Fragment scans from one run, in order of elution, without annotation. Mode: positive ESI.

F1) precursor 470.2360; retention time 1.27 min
152.056 = 100
455.234 = 76
197.103 = 70
361.687 = 68
427.245 = 61
214.129 = 52
155.082 = 52
171.079 = 50
456.242 = 44
112.055 = 40
313.152 = 40
226.118 = 38
339.164 = 38
127.085 = 38
215.131 = 35
147.074 = 31
362.687 = 31
216.131 = 31

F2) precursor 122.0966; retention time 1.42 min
105.070 = 100
79.054 = 70
103.054 = 39
77.039 = 25
105.045 = 18
106.072 = 14
104.059 = 14
99.950 = 10
95.048 = 9
80.056 = 6
78.041 = 4
120.081 = 3
97.955 = 3
96.995 = 3
88.952 = 2

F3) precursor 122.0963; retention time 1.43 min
105.070 = 100
103.055 = 83
79.054 = 55
77.039 = 41
105.046 = 21
95.049 = 19
104.060 = 17
78.042 = 11
80.057 = 5
106.076 = 5
79.941 = 3
81.038 = 3
90.988 = 3
88.026 = 3
88.992 = 3
106.049 = 3

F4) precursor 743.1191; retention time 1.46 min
622.031 = 100
623.033 = 16
105.071 = 14
122.097 = 13
539.994 = 11
123.100 = 8
189.091 = 7
440.079 = 6
352.050 = 5
374.212 = 5
610.232 = 5
113.923 = 5
350.142 = 5
296.230 = 5
497.253 = 5
279.142 = 5
348.144 = 5
86.095 = 5

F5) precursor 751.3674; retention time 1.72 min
751.377 = 100
301.186 = 37
352.170 = 23
526.296 = 20
358.216 = 17
569.242 = 16
221.132 = 14
380.158 = 14
314.128 = 13
250.077 = 13
425.226 = 13
395.659 = 13
422.200 = 13
623.250 = 13
84.084 = 12
216.089 = 12
582.945 = 12
587.257 = 12

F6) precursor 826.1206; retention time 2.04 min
622.029 = 100
188.069 = 29
623.030 = 17
205.097 = 14
189.072 = 4
280.116 = 3
146.059 = 2

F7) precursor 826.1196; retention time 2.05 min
622.028 = 100
188.072 = 34
205.096 = 17
623.033 = 14
540.005 = 5
624.030 = 4
189.074 = 4
280.121 = 3
146.058 = 2
561.367 = 2

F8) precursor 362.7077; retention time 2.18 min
143.118 = 100
127.085 = 55
129.103 = 46
329.190 = 36
249.144 = 25
255.152 = 25
152.057 = 24
256.151 = 22
84.045 = 19
171.079 = 19
200.137 = 19
165.102 = 18
172.105 = 18
155.082 = 16
231.074 = 16
247.157 = 16
215.108 = 15
299.682 = 15

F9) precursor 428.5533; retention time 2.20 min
207.124 = 100
110.072 = 97
235.119 = 63
129.102 = 49
157.098 = 38
402.209 = 38
86.098 = 33
84.046 = 29
354.164 = 26
251.153 = 25
130.104 = 24
205.102 = 23
166.065 = 22
115.088 = 19
378.136 = 17
84.079 = 16
143.117 = 16
223.158 = 16

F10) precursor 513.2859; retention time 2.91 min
245.115 = 100
455.269 = 38
171.151 = 31
425.216 = 25
472.292 = 22
217.134 = 20
227.108 = 20
246.112 = 19
120.078 = 16
342.182 = 16
427.273 = 15
221.137 = 13
284.196 = 12
199.141 = 12
136.073 = 11
229.147 = 11
152.059 = 10
294.163 = 10

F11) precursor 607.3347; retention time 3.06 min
230.113 = 100
185.165 = 23
155.082 = 21
337.225 = 20
136.075 = 18
217.134 = 12
252.140 = 12
231.120 = 11
213.163 = 11
183.149 = 10
245.128 = 10
581.345 = 9
365.211 = 8
592.377 = 8
366.219 = 7
120.082 = 7
86.098 = 7
110.070 = 7

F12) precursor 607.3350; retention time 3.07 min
230.113 = 100
337.223 = 23
231.117 = 19
365.216 = 13
136.076 = 12
185.166 = 10
213.160 = 10
133.060 = 9
252.134 = 9
594.328 = 7
399.202 = 7
217.130 = 6
338.228 = 6
183.149 = 6
595.325 = 6
366.225 = 5
408.198 = 5
581.350 = 5

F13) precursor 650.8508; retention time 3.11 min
230.113 = 100
300.193 = 33
365.219 = 29
201.124 = 29
337.223 = 15
173.129 = 12
594.325 = 9
231.117 = 8
609.341 = 6
338.230 = 6
252.134 = 6
581.346 = 6
136.078 = 5
213.088 = 5
610.332 = 4
246.135 = 4
408.186 = 4
217.132 = 4

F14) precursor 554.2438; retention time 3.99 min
554.247 = 100
518.224 = 9
536.240 = 8
537.237 = 7
231.139 = 3
500.224 = 3
300.896 = 3
450.765 = 2
254.928 = 2
414.269 = 2
473.725 = 2
477.140 = 2
224.954 = 2
305.167 = 2
120.063 = 2
271.111 = 2
480.144 = 2
395.111 = 2

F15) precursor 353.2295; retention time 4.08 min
353.228 = 100
196.903 = 13
84.959 = 10
257.101 = 10
259.175 = 9
193.124 = 8
93.071 = 8
348.977 = 8
109.096 = 8
203.054 = 7
210.126 = 7
253.961 = 7
96.998 = 7
181.124 = 7
351.219 = 6
227.087 = 6
318.914 = 6
81.068 = 6

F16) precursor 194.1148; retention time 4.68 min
135.044 = 100
107.049 = 48
174.951 = 8
95.034 = 8
133.028 = 7
136.920 = 7
136.050 = 7
138.930 = 7
132.927 = 6
140.996 = 5
172.949 = 5

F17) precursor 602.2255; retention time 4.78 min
544.267 = 100
545.265 = 25
538.258 = 13
465.278 = 12
547.263 = 11
305.177 = 10
546.256 = 10
166.066 = 9
419.849 = 9
548.487 = 9
506.250 = 8
546.041 = 8
334.899 = 8
298.961 = 8
128.953 = 8
578.232 = 8
441.194 = 7
376.879 = 7

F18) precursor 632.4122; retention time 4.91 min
355.264 = 100
356.267 = 31
465.253 = 24
431.278 = 24
373.273 = 24
447.242 = 16
483.260 = 8
466.257 = 6
374.274 = 6
432.280 = 6
245.152 = 4
213.163 = 4
357.271 = 3
419.260 = 3
338.254 = 3
410.759 = 2
419.763 = 2
448.247 = 2

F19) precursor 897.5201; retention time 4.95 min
489.235 = 100
490.240 = 41
491.234 = 30
453.260 = 27
431.276 = 10
454.261 = 8
492.237 = 8
80.947 = 8
355.265 = 7
82.944 = 4
432.274 = 4
861.562 = 4
120.084 = 4
200.111 = 3
373.262 = 3
152.053 = 3
465.248 = 3
493.232 = 3

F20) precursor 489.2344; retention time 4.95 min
465.255 = 100
431.276 = 71
447.243 = 70
453.255 = 55
432.283 = 36
489.234 = 23
454.261 = 20
179.037 = 19
435.236 = 17
80.947 = 15
457.437 = 14
448.260 = 12
429.235 = 11
139.074 = 11
213.163 = 11
411.220 = 10
107.082 = 10
159.113 = 10

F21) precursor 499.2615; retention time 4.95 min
453.260 = 100
454.260 = 41
435.251 = 11
471.265 = 10
402.220 = 6
447.249 = 5
455.254 = 5
437.276 = 5
463.214 = 4
332.176 = 4
478.174 = 4
427.195 = 4
245.066 = 4
436.249 = 4
465.265 = 4
158.966 = 3
253.274 = 3
461.710 = 3

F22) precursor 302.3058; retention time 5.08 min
106.085 = 100
284.293 = 74
233.897 = 59
258.055 = 57
213.980 = 55
124.085 = 48
86.095 = 43
211.027 = 41
88.075 = 38
150.895 = 38
202.983 = 37
240.090 = 37
169.947 = 36
186.034 = 36
140.063 = 34
191.064 = 32
252.899 = 29
293.144 = 23

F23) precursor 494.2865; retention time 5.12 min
494.288 = 100
128.955 = 14
155.146 = 13
429.237 = 9
465.272 = 9
86.095 = 9
99.986 = 9
348.892 = 9
491.268 = 8
265.048 = 8
183.976 = 8
322.154 = 8
435.177 = 8
121.025 = 7
164.919 = 7
453.171 = 6
344.875 = 6
358.995 = 6

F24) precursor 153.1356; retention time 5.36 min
153.137 = 100
96.083 = 19
79.055 = 16
125.105 = 16
98.098 = 12
86.991 = 9
108.077 = 8
110.013 = 7
121.075 = 7
122.093 = 6
99.094 = 5

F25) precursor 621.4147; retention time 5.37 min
540.004 = 100
477.986 = 50
475.993 = 35
558.018 = 29
621.417 = 27
457.980 = 25
329.955 = 23
415.984 = 21
269.929 = 18
540.990 = 15
393.968 = 15
455.981 = 14
353.964 = 13
373.960 = 13
450.949 = 12
291.936 = 11
311.947 = 11
331.957 = 10

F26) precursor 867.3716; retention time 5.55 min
453.168 = 100
454.172 = 38
455.171 = 10
121.080 = 10
120.083 = 7
756.458 = 7
597.297 = 6
627.310 = 6
217.144 = 5
110.068 = 5
652.356 = 5
691.408 = 5
230.115 = 4
600.782 = 4
187.106 = 4
560.292 = 4
130.041 = 4
242.922 = 4

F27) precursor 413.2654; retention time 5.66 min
413.262 = 100
119.084 = 23
237.870 = 7
131.083 = 6
115.087 = 5
253.106 = 5
123.036 = 5
244.913 = 5
391.921 = 4
240.915 = 4
325.138 = 4
297.217 = 3

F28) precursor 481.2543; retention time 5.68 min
435.243 = 100
436.241 = 20
175.033 = 20
107.968 = 18
151.110 = 14
417.237 = 13
255.129 = 13
348.885 = 13
454.263 = 13
268.974 = 12
306.874 = 12
248.869 = 12
449.162 = 11
348.907 = 11
144.994 = 11
415.212 = 11
194.930 = 10
377.246 = 10

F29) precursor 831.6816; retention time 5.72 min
184.073 = 100
583.205 = 14
535.822 = 13
342.897 = 12
572.618 = 12
445.336 = 11
498.813 = 11
789.193 = 11
126.089 = 11
186.074 = 10
533.723 = 10
353.148 = 10
128.951 = 10
128.101 = 9
552.875 = 9
647.189 = 9
255.075 = 9
510.937 = 9

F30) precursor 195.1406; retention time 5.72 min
135.044 = 100
107.050 = 60
108.047 = 11
137.053 = 8
78.045 = 7
186.991 = 7
85.945 = 6
136.045 = 6
137.134 = 6
105.072 = 6
155.016 = 5
138.951 = 5
171.014 = 4
107.105 = 4

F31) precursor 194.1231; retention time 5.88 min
135.043 = 100
107.049 = 91
77.037 = 14
105.070 = 13
108.053 = 10
148.069 = 9
136.049 = 8
121.052 = 6
131.951 = 6
149.912 = 5

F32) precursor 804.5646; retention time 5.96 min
415.282 = 100
416.286 = 20
433.292 = 17
434.296 = 3
357.279 = 2

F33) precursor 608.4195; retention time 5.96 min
357.277 = 100
431.246 = 29
449.260 = 27
358.280 = 26
467.271 = 16
450.262 = 7
403.268 = 6
359.283 = 6
394.264 = 5
412.275 = 4
468.273 = 4
339.268 = 4
161.132 = 3
608.426 = 3
215.179 = 3
195.134 = 3
321.260 = 3
413.230 = 3

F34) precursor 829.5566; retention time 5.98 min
437.263 = 100
438.268 = 37
184.073 = 29
437.198 = 28
829.549 = 15
438.194 = 11
415.282 = 9
435.242 = 7
455.266 = 5
455.287 = 5
439.276 = 4
827.557 = 3
439.201 = 3
627.382 = 2
357.281 = 2
467.166 = 2
757.514 = 2

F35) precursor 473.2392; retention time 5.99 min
415.282 = 100
437.272 = 62
433.295 = 39
416.285 = 38
80.947 = 31
431.236 = 23
395.232 = 19
432.254 = 18
413.229 = 15
255.210 = 14
455.261 = 13
449.257 = 12
432.738 = 12
82.945 = 11
467.268 = 11
323.167 = 10
464.528 = 10
200.949 = 9

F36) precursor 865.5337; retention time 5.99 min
473.240 = 100
475.239 = 36
437.266 = 22
80.948 = 12
474.250 = 11
438.269 = 6
476.231 = 5
82.944 = 4
824.532 = 4
201.117 = 3
337.275 = 3
84.083 = 2
415.292 = 2
761.443 = 2
766.774 = 2
471.234 = 2
538.404 = 2
658.188 = 2

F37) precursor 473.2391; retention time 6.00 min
80.949 = 100
415.281 = 100
438.266 = 43
437.264 = 36
82.945 = 32
431.246 = 29
413.234 = 20
450.258 = 17
449.253 = 15
434.313 = 14
463.537 = 12
101.008 = 12
206.960 = 11
433.293 = 11
439.285 = 10
338.139 = 10
473.237 = 10
364.176 = 9

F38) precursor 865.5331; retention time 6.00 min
473.242 = 100
474.242 = 36
475.236 = 30
437.266 = 22
80.948 = 15
82.945 = 5
476.238 = 5
825.536 = 5
438.284 = 4
549.718 = 4
439.280 = 4
477.269 = 4
199.152 = 3
573.143 = 3
140.074 = 3
322.172 = 3
678.204 = 3
357.274 = 3

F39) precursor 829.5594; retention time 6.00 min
437.264 = 100
184.072 = 25
438.272 = 25
415.276 = 6
437.187 = 6
829.557 = 5
438.197 = 4
416.286 = 4
439.268 = 3
357.275 = 3
474.782 = 2
191.148 = 2
455.293 = 2
825.530 = 2
826.608 = 2
443.224 = 2

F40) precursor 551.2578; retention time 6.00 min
437.263 = 100
438.271 = 41
157.084 = 17
505.252 = 16
140.068 = 12
506.253 = 10
101.059 = 8
431.242 = 7
321.256 = 6
357.284 = 6
158.965 = 5
478.289 = 5
467.267 = 5
328.058 = 5
523.270 = 5
415.273 = 5
414.242 = 5
415.323 = 5

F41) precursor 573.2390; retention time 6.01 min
437.264 = 100
438.258 = 48
415.277 = 18
527.171 = 16
551.214 = 12
505.252 = 10
449.243 = 10
379.089 = 9
516.207 = 8
468.309 = 8
158.968 = 8
248.912 = 8
121.100 = 7
251.157 = 7
525.210 = 7
317.174 = 7
432.296 = 7
461.228 = 7

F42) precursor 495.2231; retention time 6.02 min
437.263 = 100
438.268 = 24
495.230 = 12
415.276 = 8
407.189 = 8
467.273 = 8
316.068 = 7
143.083 = 7
449.273 = 7
244.147 = 6
135.110 = 6
187.078 = 5
369.142 = 5
119.082 = 5
413.227 = 5
431.248 = 5
81.068 = 5
293.115 = 4

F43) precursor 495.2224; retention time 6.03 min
437.265 = 100
438.269 = 23
420.208 = 13
90.981 = 10
433.279 = 10
495.223 = 8
362.922 = 7
493.319 = 7
267.082 = 7
467.272 = 7
156.917 = 7
405.040 = 7
493.263 = 7
415.235 = 6
104.069 = 6
397.116 = 6
432.262 = 6
451.331 = 6

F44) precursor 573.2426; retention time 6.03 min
437.265 = 100
438.270 = 34
181.083 = 24
506.251 = 20
431.282 = 11
314.846 = 11
505.247 = 10
370.896 = 9
432.219 = 9
467.261 = 9
183.061 = 9
563.277 = 9
551.210 = 8
375.835 = 8
299.125 = 8
529.193 = 7
431.256 = 7
435.237 = 6

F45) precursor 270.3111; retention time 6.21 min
186.220 = 100
184.208 = 63
186.198 = 59
90.978 = 50
113.099 = 45
158.963 = 44
227.078 = 42
247.062 = 38
164.930 = 35

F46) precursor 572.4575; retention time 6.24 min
128.953 = 100
437.190 = 78
80.949 = 59
115.076 = 58
517.110 = 58
438.271 = 57
387.217 = 51
318.986 = 50
475.245 = 50
163.018 = 47
568.923 = 45
200.954 = 43
455.231 = 43
370.994 = 41
300.810 = 39
290.879 = 38
398.875 = 37

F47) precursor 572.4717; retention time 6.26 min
572.466 = 100
128.951 = 15
531.331 = 11
407.049 = 10
475.332 = 10
138.042 = 9
110.058 = 9
453.135 = 9
371.083 = 8
301.877 = 8
438.266 = 8
478.206 = 8
100.021 = 7
432.240 = 7
254.896 = 5

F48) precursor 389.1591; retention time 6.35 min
247.045 = 100
229.035 = 78
323.076 = 64
211.022 = 45
305.064 = 42
324.076 = 34
287.057 = 30
248.047 = 30
91.053 = 26
307.048 = 21
231.031 = 19
289.059 = 17
329.221 = 16
212.024 = 15
293.191 = 14
329.106 = 14
248.202 = 13
249.034 = 13

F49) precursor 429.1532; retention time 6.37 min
311.294 = 100
158.964 = 42
90.977 = 30
312.298 = 20
128.962 = 10
185.155 = 10
299.130 = 9
155.071 = 9
359.207 = 8
244.839 = 8
255.999 = 8
313.303 = 8
303.960 = 8
268.161 = 7
414.191 = 7
427.145 = 7
277.217 = 7
345.276 = 7

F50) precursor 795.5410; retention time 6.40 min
795.540 = 100
184.074 = 51
226.946 = 16
136.008 = 14
699.903 = 14
178.052 = 13
547.232 = 12
390.899 = 11
320.963 = 11
310.839 = 11
216.943 = 10
613.523 = 10
741.034 = 10
658.992 = 10
330.990 = 9
567.825 = 9
600.608 = 9
793.392 = 9

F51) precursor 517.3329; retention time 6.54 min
517.336 = 100
459.331 = 21
184.883 = 17
175.036 = 15
250.893 = 15
226.959 = 14
90.974 = 12
182.904 = 11
323.161 = 11
133.986 = 11
287.836 = 10
213.057 = 10
428.961 = 10
128.952 = 9
292.957 = 9
403.208 = 8
475.304 = 8
499.177 = 8

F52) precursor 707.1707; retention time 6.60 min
184.074 = 100
707.167 = 24
185.075 = 8
565.551 = 7
226.949 = 6
200.952 = 5
86.093 = 5
158.965 = 4
85.100 = 4
186.077 = 3
230.964 = 3
565.515 = 2
457.763 = 2
566.566 = 2
365.127 = 2
287.006 = 2
378.822 = 2
304.926 = 2

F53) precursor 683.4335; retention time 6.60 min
683.436 = 100
311.108 = 10
201.030 = 9
216.925 = 8
344.213 = 8
343.009 = 8
555.008 = 8
680.410 = 8
275.024 = 8
120.986 = 7
312.330 = 7
343.260 = 7
90.976 = 7
649.472 = 7
223.064 = 6
171.007 = 6
264.272 = 6
569.848 = 6

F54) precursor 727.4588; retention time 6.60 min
184.073 = 100
727.461 = 86
542.483 = 15
666.490 = 12
185.079 = 11
456.837 = 9
124.995 = 9
669.501 = 9
450.915 = 8
475.310 = 7
256.270 = 7
591.522 = 7
565.553 = 6
86.095 = 6
190.928 = 6
645.464 = 6
357.246 = 6
415.893 = 6

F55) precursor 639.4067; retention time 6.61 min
639.410 = 100
264.270 = 15
200.950 = 10
226.957 = 8
265.273 = 7
184.889 = 7
600.316 = 6
311.288 = 6
176.069 = 6
368.294 = 6
331.916 = 5
235.102 = 5
300.901 = 5
630.705 = 5
216.918 = 5
295.857 = 5
568.473 = 4
124.038 = 4

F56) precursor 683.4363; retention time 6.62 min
683.432 = 100
339.285 = 14
429.084 = 14
681.049 = 12
680.964 = 12
318.239 = 11
282.277 = 10
346.237 = 10
86.095 = 9
200.954 = 9
413.066 = 8
626.158 = 8
256.913 = 8
355.070 = 8
355.248 = 8
364.949 = 8
128.955 = 7
329.162 = 7

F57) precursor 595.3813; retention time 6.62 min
595.385 = 100
200.955 = 12
252.871 = 11
312.297 = 11
253.106 = 10
320.872 = 9
185.993 = 7
294.948 = 7
411.300 = 6
524.290 = 6
325.017 = 6
228.914 = 6
306.958 = 6
409.106 = 6
435.252 = 6
457.256 = 6
593.446 = 5
245.147 = 5

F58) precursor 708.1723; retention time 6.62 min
184.073 = 100
708.175 = 31
185.070 = 11
124.998 = 7
437.199 = 6
639.404 = 6
257.273 = 5
565.555 = 5
586.672 = 5
548.219 = 4
539.352 = 4
566.559 = 4
420.816 = 4
230.965 = 4
470.861 = 4
183.215 = 4
384.168 = 4
456.828 = 4

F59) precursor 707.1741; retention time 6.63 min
184.073 = 100
707.167 = 32
226.953 = 7
124.998 = 4
378.932 = 3
638.994 = 3
121.099 = 2
320.870 = 2
620.055 = 2
200.951 = 2
264.933 = 2
155.961 = 2
282.047 = 2
183.962 = 2
185.070 = 2
385.098 = 2

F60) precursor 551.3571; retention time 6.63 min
551.356 = 100
184.884 = 15
345.164 = 13
355.114 = 11
363.215 = 11
79.055 = 10
287.152 = 10
123.080 = 9
83.063 = 9
95.049 = 9
250.177 = 9
257.247 = 9
252.960 = 8
171.062 = 8
200.952 = 8
215.087 = 8
535.161 = 8
345.221 = 7

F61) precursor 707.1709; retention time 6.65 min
184.074 = 100
707.165 = 20
185.075 = 9
566.560 = 6
125.001 = 6
565.546 = 4
226.955 = 3
541.002 = 3
218.086 = 3
230.969 = 2
286.008 = 2

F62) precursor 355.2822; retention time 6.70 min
355.280 = 100
119.085 = 12
161.129 = 11
241.197 = 10
110.103 = 9
184.885 = 9
203.178 = 8
124.996 = 8
154.095 = 8
224.100 = 8
222.138 = 8
85.099 = 7
127.148 = 7
199.143 = 7
245.157 = 7
163.107 = 7
223.105 = 7
155.178 = 6

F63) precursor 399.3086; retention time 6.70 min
399.308 = 100
264.260 = 14
196.204 = 10
81.070 = 8
259.085 = 7
285.027 = 7
124.936 = 7
184.068 = 6
256.261 = 6
184.883 = 6
356.265 = 6

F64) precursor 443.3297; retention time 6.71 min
184.892 = 100
264.929 = 84
90.977 = 79
128.951 = 79
397.285 = 69
373.194 = 62
121.028 = 61
261.128 = 61
377.253 = 61
185.160 = 57
148.072 = 54
313.246 = 54
237.105 = 51
403.284 = 44
164.927 = 41
246.932 = 39
247.003 = 33

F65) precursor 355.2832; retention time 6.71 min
355.282 = 100
264.266 = 14
137.065 = 10
225.164 = 10
109.106 = 10
135.116 = 8
184.075 = 8
267.002 = 8
106.088 = 8
246.155 = 8
105.068 = 7
147.084 = 7
95.016 = 7
312.321 = 6
90.974 = 6
185.140 = 6
279.252 = 6
133.061 = 6

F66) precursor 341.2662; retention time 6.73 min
341.265 = 100
109.067 = 12
129.115 = 10
264.266 = 10
86.060 = 9
151.140 = 9
83.085 = 9
166.151 = 9
195.096 = 9
122.122 = 9
154.125 = 8
297.225 = 8
112.086 = 7
304.311 = 7
323.321 = 7
212.197 = 7
184.064 = 6
97.100 = 6

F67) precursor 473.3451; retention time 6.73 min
473.343 = 100
200.952 = 40
331.175 = 11
174.013 = 10
185.210 = 8
405.170 = 8
128.955 = 8
223.062 = 8
171.020 = 7
471.331 = 7
471.470 = 6
236.876 = 6
351.259 = 6
470.490 = 6
457.322 = 5
213.054 = 5
267.122 = 5
207.095 = 5

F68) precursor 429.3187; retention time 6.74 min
429.320 = 100
158.963 = 34
90.976 = 31
226.949 = 11
177.058 = 8
325.149 = 7
167.079 = 5
173.069 = 5
161.195 = 5
395.327 = 5
171.061 = 4
177.127 = 4
219.112 = 4
221.188 = 3

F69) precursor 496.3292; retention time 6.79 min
90.976 = 100
496.331 = 95
158.964 = 91
226.952 = 67
493.228 = 20
452.336 = 15
451.338 = 14
494.248 = 13
357.141 = 12
137.059 = 12
467.043 = 11
223.919 = 11
227.953 = 11
407.318 = 10
212.236 = 10
268.266 = 10
493.397 = 9
83.059 = 8

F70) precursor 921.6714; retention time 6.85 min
853.683 = 100
794.602 = 56
795.610 = 48
854.680 = 36
671.624 = 34
670.618 = 34
919.686 = 33
158.964 = 24
514.889 = 20
852.666 = 19
422.291 = 18
352.890 = 18
785.629 = 16
216.921 = 16
264.268 = 15
446.801 = 15
317.217 = 14
378.924 = 14

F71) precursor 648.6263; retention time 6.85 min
264.267 = 100
184.073 = 39
252.876 = 27
282.299 = 14
284.820 = 14
266.280 = 13
216.943 = 13
185.159 = 12
357.177 = 12
126.969 = 11
597.863 = 10
292.296 = 10
646.625 = 10
308.293 = 10
564.354 = 10
140.065 = 9
264.838 = 9
477.884 = 9

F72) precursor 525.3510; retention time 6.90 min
525.351 = 100
252.879 = 35
184.885 = 19
320.867 = 18
522.599 = 18
283.275 = 13
507.419 = 11
167.102 = 10
190.075 = 10
254.071 = 9
300.060 = 9
81.068 = 8
522.756 = 8
177.087 = 7
523.504 = 7
206.974 = 7
253.878 = 7
522.510 = 7

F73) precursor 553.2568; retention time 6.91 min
553.256 = 100
550.635 = 14
551.634 = 8
90.976 = 5
298.351 = 5
121.093 = 5
420.181 = 5
296.126 = 4
296.278 = 4
419.187 = 4
134.981 = 4
175.129 = 4
414.317 = 4
365.205 = 3
418.094 = 3
363.179 = 3
390.216 = 3
526.148 = 3

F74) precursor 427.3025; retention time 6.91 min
90.976 = 100
427.303 = 99
158.966 = 53
226.951 = 34
184.891 = 22
384.340 = 11
113.096 = 10
120.082 = 9
280.124 = 9
209.077 = 9
246.109 = 8
302.293 = 8
311.294 = 8
95.090 = 8
225.906 = 8
185.886 = 7
224.874 = 7
317.085 = 7

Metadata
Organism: Cutibacterium acnes
Mass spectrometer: maXis
Sample: extract: methanol; time: 72 h anaerobic incubation; medium: fecal culture medium with bile salts; strain: Propionibacterium acnes HL036PA3; method: polar C18 reverse phase, positive ESI, maXis Q-ToF; material: bacterial culture
Title: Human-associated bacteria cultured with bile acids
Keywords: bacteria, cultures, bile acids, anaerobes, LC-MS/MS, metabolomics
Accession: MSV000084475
